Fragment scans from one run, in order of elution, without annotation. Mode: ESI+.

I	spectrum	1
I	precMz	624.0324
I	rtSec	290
       m/z       Int.
---------------------
  622.0287        999
  540.0057        114
  477.9878         47
  558.0156         37
  393.9704         32
  475.9920         27
  455.9877         26
  624.0332         25
  331.9553         22
  541.0065         18
  413.9757         18
  415.9729         16
  351.9595         11
//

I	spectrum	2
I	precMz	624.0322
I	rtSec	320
       m/z       Int.
---------------------
  622.0283        999
  540.0048        137
  477.9884         56
  558.0171         45
  475.9922         40
  393.9698         33
  624.0305         29
  455.9868         27
  331.9549         24
  415.9733         22
  413.9756         19
  541.0065         18
  125.9902         11
  289.9424         11
//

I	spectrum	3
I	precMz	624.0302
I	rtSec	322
       m/z       Int.
---------------------
  622.0281        999
  540.0054        112
  477.9886         52
  558.0158         48
  475.9953         33
  393.9715         29
  455.9863         22
  624.0314         21
  413.9777         20
  331.9529         19
  415.9706         19
  351.9579         15
  541.0067         15
  289.9402         12
//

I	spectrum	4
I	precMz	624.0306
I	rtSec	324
       m/z       Int.
---------------------
  622.0283        999
  540.0050        118
  558.0151         45
  477.9872         36
  475.9921         31
  624.0312         29
  455.9848         22
  413.9752         20
  393.9695         19
  331.9535         17
  541.0031         17
  415.9706         15
  351.9579         12
//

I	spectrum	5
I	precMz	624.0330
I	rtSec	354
       m/z       Int.
---------------------
  622.0287        999
  540.0045        131
  477.9886         51
  558.0172         35
  624.0297         33
  455.9866         28
  393.9711         27
  475.9925         27
  415.9723         23
  331.9538         21
  541.0059         20
  289.9437         15
  413.9771         14
  351.9592         12
//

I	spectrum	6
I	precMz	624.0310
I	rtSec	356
       m/z       Int.
---------------------
  622.0284        999
  540.0047        122
  477.9886         47
  558.0156         31
  475.9952         31
  455.9882         22
  624.0319         22
  541.0057         22
  413.9774         20
  415.9716         20
  393.9684         18
  457.9841         14
  351.9600         13
  331.9539         12
//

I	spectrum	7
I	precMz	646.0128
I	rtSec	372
       m/z       Int.
---------------------
  644.0043        999
  476.3724        146
  210.0146        131
  622.0090        129
  186.9892        126
  611.2995        126
  533.4665        124
  476.3376        121
  443.4327        117
  118.0806        115
  629.3718        115
  352.8628        114
  488.6522        114
  192.0193        110
//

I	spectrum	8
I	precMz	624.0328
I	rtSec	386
       m/z       Int.
---------------------
  622.0286        999
  540.0061        128
  477.9889         54
  558.0142         36
  455.9853         27
  475.9922         22
  393.9705         22
  541.0071         20
  624.0319         19
  415.9720         16
  413.9782         16
  351.9605         13
  289.9441         11
//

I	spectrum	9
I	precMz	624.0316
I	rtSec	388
       m/z       Int.
---------------------
  622.0289        999
  540.0056        124
  477.9886         47
  558.0173         43
  393.9701         30
  624.0325         28
  475.9926         26
  455.9868         24
  415.9723         19
  541.0081         18
  413.9789         17
  291.9415         17
  289.9436         16
  351.9574         12
//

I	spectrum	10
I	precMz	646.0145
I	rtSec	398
       m/z       Int.
---------------------
  644.0047        999
  466.3480        148
  646.0238        137
  464.4160        132
  504.2026        113
  504.9447        110
  128.9652        109
  362.8317        107
  467.0660        107
  277.9538        105
  418.9450        105
  551.6002        105
  383.8996        104
  434.8953        102
//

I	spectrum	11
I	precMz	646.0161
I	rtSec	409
       m/z       Int.
---------------------
  644.0087        999
  361.4079        117
  257.1464        110
  559.9943        110
  380.9070        109
  387.4330        103
  512.1032        101
  555.7872        101
  622.0306        100
  424.0062         98
  549.3685         98
  201.1236         93
  275.9535         93
  236.0094         92
//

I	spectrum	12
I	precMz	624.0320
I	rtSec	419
       m/z       Int.
---------------------
  622.0289        999
  540.0068        125
  477.9910         52
  558.0157         37
  393.9692         32
  624.0317         27
  475.9959         25
  455.9890         23
  541.0062         20
  415.9713         18
  351.9609         18
  413.9744         16
  331.9524         12
  289.9411         11
//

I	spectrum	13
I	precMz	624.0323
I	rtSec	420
       m/z       Int.
---------------------
  622.0286        999
  540.0055        127
  477.9884         57
  475.9933         47
  558.0148         41
  455.9849         32
  413.9747         29
  393.9719         28
  624.0308         26
  415.9714         17
  289.9427         16
  541.0089         15
  331.9558         15
  291.9379         13
//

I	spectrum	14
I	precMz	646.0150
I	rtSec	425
       m/z       Int.
---------------------
  644.0123        999
  599.0696        117
  454.2731        110
  622.0113        109
  448.8977        106
  486.8765        106
   95.0850        103
  338.9057        103
  434.8664        101
  523.2651        101
  552.1755        100
  635.1418         94
  165.1009         92
  386.0748         92
//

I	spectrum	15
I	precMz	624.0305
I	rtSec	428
       m/z       Int.
---------------------
  622.0292        999
  540.0058        116
  477.9890         44
  558.0148         44
  393.9713         42
  475.9925         33
  624.0331         29
  455.9890         26
  413.9759         22
  415.9706         20
  331.9559         16
  541.0078         15
  395.9659         13
  478.9856         13
//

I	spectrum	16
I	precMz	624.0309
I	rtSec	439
       m/z       Int.
---------------------
  622.0289        999
  540.0050        152
  477.9888         54
  558.0144         47
  393.9698         41
  455.9879         38
  475.9961         36
  413.9762         27
  624.0367         26
  415.9698         25
  541.0056         20
  351.9598         19
  331.9534         19
  289.9435         13
//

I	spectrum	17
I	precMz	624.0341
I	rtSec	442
       m/z       Int.
---------------------
  622.0285        999
  540.0045        156
  477.9863         69
  558.0158         54
  624.0312         34
  455.9868         33
  393.9692         32
  475.9955         28
  413.9771         25
  415.9749         25
  541.0068         21
  331.9562         16
  351.9579         15
  289.9436         14
//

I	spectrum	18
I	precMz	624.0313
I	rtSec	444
       m/z       Int.
---------------------
  622.0283        999
  540.0041        143
  477.9883         57
  558.0176         40
  393.9722         38
  475.9926         33
  455.9845         32
  624.0343         27
  415.9746         21
  541.0040         18
  331.9529         15
  457.9824         12
  353.9579         12
  289.9417         11
//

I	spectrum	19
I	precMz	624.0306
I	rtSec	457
       m/z       Int.
---------------------
  622.0295        999
  540.0052        178
  477.9885         61
  558.0162         52
  393.9690         45
  475.9913         38
  624.0255         37
  455.9860         27
  415.9707         26
  413.9763         21
  331.9528         19
  541.0051         15
  351.9607         14
  559.0210         13
//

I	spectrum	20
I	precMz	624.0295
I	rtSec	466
       m/z       Int.
---------------------
  622.0290        999
  540.0043        134
  477.9894         56
  558.0182         51
  393.9679         44
  475.9927         34
  624.0327         32
  413.9763         28
  415.9743         28
  455.9877         25
  541.0091         24
  331.9520         21
  457.9775         13
  351.9602         11
//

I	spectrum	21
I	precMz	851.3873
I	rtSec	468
       m/z       Int.
---------------------
  437.1912        999
  438.1966        175
  129.0998        136
  201.1218         98
  120.0773         90
  136.0753         81
  814.4669         59
  724.3620         58
  186.1193         57
  506.1483         57
  444.2501         51
  344.1429         50
  439.1964         50
  508.7127         50
//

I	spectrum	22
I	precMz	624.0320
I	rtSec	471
       m/z       Int.
---------------------
  622.0284        999
  540.0051        119
  477.9875         52
  558.0151         48
  475.9919         35
  455.9869         27
  393.9717         25
  541.0060         25
  624.0322         21
  413.9763         19
  351.9589         16
  415.9705         15
  331.9554         13
  457.9817         11
//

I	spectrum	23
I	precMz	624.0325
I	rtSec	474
       m/z       Int.
---------------------
  622.0280        999
  540.0059        144
  477.9885         53
  558.0153         45
  393.9696         35
  475.9926         30
  455.9880         28
  624.0306         26
  413.9781         23
  541.0098         20
  415.9727         18
  289.9447         16
  351.9574         14
  331.9529         14
//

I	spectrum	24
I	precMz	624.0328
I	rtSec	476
       m/z       Int.
---------------------
  622.0288        999
  540.0048        108
  477.9887         43
  558.0143         40
  413.9751         33
  475.9940         28
  393.9705         28
  624.0329         23
  331.9530         22
  455.9867         22
  541.0081         17
  415.9717         17
  351.9600         15
  457.9834         15
//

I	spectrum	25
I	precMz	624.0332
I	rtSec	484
       m/z       Int.
---------------------
  622.0287        999
  540.0043        138
  477.9911         50
  558.0133         36
  393.9715         32
  475.9955         30
  624.0340         30
  455.9861         28
  541.0037         28
  331.9560         20
  413.9759         20
  415.9724         19
  457.9839         13
  352.9446         12
//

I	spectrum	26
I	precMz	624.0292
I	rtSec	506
       m/z       Int.
---------------------
  622.0278        999
  540.0062        129
  558.0146         65
  477.9877         57
  475.9944         38
  415.9701         32
  624.0347         32
  393.9679         31
  541.0045         30
  455.9855         26
  413.9783         20
  289.9409         20
  351.9603         17
  331.9522         17
//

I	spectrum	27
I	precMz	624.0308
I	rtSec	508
       m/z       Int.
---------------------
  622.0289        999
  540.0056        102
  477.9897         44
  558.0129         37
  475.9915         30
  624.0295         28
  393.9728         22
  455.9876         21
  415.9725         18
  351.9580         18
  413.9775         16
  331.9560         16
  541.0082         15
  457.9812         13
//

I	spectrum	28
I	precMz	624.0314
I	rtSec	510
       m/z       Int.
---------------------
  622.0291        999
  540.0047        133
  477.9892         57
  558.0163         49
  393.9701         38
  475.9941         35
  413.9758         34
  455.9866         29
  624.0345         25
  415.9746         21
  541.0087         21
  351.9584         18
  457.9832         15
  331.9548         14
//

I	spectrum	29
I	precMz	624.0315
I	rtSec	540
       m/z       Int.
---------------------
  622.0281        999
  540.0065        147
  477.9879         71
  558.0154         56
  475.9930         48
  393.9703         41
  413.9771         36
  455.9857         35
  624.0329         32
  541.0037         25
  351.9605         24
  331.9523         21
  415.9738         20
  457.9834         14
//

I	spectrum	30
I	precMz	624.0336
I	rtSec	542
       m/z       Int.
---------------------
  622.0287        999
  540.0065        149
  477.9889         62
  558.0168         45
  393.9697         32
  475.9933         29
  541.0073         28
  455.9846         26
  624.0294         26
  413.9766         23
  351.9566         21
  415.9721         16
  289.9407         14
  331.9516         11
//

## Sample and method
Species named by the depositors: Mus musculus
Acquired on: maXis
Preparation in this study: Aqueous and organic extraction fractions; LC-MS on a Bruker maXis QTOF.
Title: Mouse dataset
MassIVE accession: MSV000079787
